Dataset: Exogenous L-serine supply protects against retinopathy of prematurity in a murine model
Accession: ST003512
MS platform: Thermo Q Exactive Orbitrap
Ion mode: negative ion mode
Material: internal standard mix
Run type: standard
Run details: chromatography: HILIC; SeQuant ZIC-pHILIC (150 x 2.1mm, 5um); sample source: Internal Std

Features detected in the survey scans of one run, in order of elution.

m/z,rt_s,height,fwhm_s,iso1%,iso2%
293.126,65,1.4e4,19,-,-
323.167,65,1.3e4,9,-,-
299.148,66,1.8e4,36,-,-
158.058,66,1.2e4,12,-,-
251.994,66,1.1e4,7,-,-
191.075,68,2.0e4,65,-,-
150.049,68,1.3e4,20,-,-
279.703,68,1.2e4,9,-,-
211.061,68,1.2e4,5,-,-
828.498,68,1.1e4,7,-,-
311.294,69,2.3e4,27,-,-
281.115,69,2.0e4,20,-,-
150.996,69,1.6e4,64,-,-
575.339,69,9.9e3,10,-,-
120.043,70,3.1e4,132,-,-
462.362,70,1.3e4,18,-,-
112.984,70,1.2e4,24,-,-
85.003,70,1.1e4,14,-,-
162.049,70,1.0e4,12,-,-
134.863,72,1.3e4,41,-,-
221.983,73,1.6e4,17,-,-
257.114,74,3.6e4,181,-,-
264.099,74,2.9e4,111,-,-
209.057,74,1.5e4,36,-,-
151.050,76,3.6e4,57,-,-
137.053,76,3.6e4,55,-,-
240.088,76,3.4e4,86,-,-
215.104,76,3.3e4,56,-,-
187.097,76,3.3e4,86,-,-
219.087,76,3.2e4,56,-,-
253.083,76,3.1e4,27,-,-
131.060,76,3.1e4,13,-,-
119.043,76,2.8e4,117,-,-
206.103,76,2.5e4,14,-,-
144.019,76,2.4e4,63,-,-
250.083,76,2.4e4,57,-,-
175.097,76,2.3e4,99,-,-
236.093,76,2.1e4,26,-,-
241.119,76,2.0e4,120,-,-
88.500,76,2.0e4,23,-,-
132.030,76,1.8e4,66,-,-
109.060,76,1.7e4,103,-,-
221.103,76,1.5e4,52,-,-
294.110,76,1.5e4,36,-,-
102.008,76,1.4e4,10,-,-
261.109,76,1.4e4,12,-,-
213.096,76,1.4e4,12,-,-
226.561,76,1.2e4,45,-,-
154.040,76,1.1e4,9,-,-
260.114,76,9.9e3,7,-,-
145.039,76,9.5e3,13,-,-
199.097,77,2.5e4,9,-,-
180.040,77,1.3e4,14,-,-
217.108,78,1.9e4,104,-,-
126.066,78,1.9e4,111,-,-
83.010,78,1.5e4,15,-,-
153.077,78,1.4e4,40,-,-
167.035,78,9.5e3,11,-,-
103.029,79,1.8e4,65,-,-
166.097,79,1.5e4,63,-,-
247.094,79,1.4e4,20,-,-
248.114,79,1.3e4,30,-,-
217.835,79,1.2e4,11,-,-
78.395,81,1.8e4,68,-,-
305.125,81,1.5e4,22,-,-
309.152,81,9.9e3,11,-,-
69.926,82,1.7e4,76,-,-
228.099,84,1.8e4,23,-,-
221.987,84,1.8e4,29,-,-
100.693,84,1.6e4,82,-,-
115.592,84,1.4e4,139,-,-
183.030,84,1.4e4,84,-,-
629.328,84,1.3e4,42,-,-
251.994,84,1.2e4,15,-,-
101.034,84,8.2e3,15,-,-
244.083,85,3.5e4,54,-,-
167.056,85,3.4e4,28,-,-
227.067,85,3.1e4,68,-,-
206.067,85,3.1e4,62,-,-
168.040,85,3.0e4,14,-,-
230.067,85,3.0e4,61,-,-
226.108,85,2.7e4,71,-,-
155.045,85,2.7e4,10,-,-
110.071,85,2.3e4,40,-,-
84.787,85,2.3e4,51,-,-
192.076,85,2.3e4,119,-,-
203.075,85,2.2e4,82,-,-
163.050,85,2.2e4,17,-,-
78.395,85,2.1e4,26,-,-
128.034,85,2.1e4,26,-,-
257.078,85,1.9e4,37,-,-
216.051,85,1.8e4,43,-,-
271.094,85,1.7e4,15,-,-
153.040,85,1.6e4,11,-,-
150.996,85,1.6e4,27,-,-
256.119,85,1.5e4,49,-,-
291.110,85,1.5e4,10,-,-
462.366,85,1.4e4,77,-,-
91.045,85,1.3e4,125,-,-
78.364,85,1.3e4,166,-,-
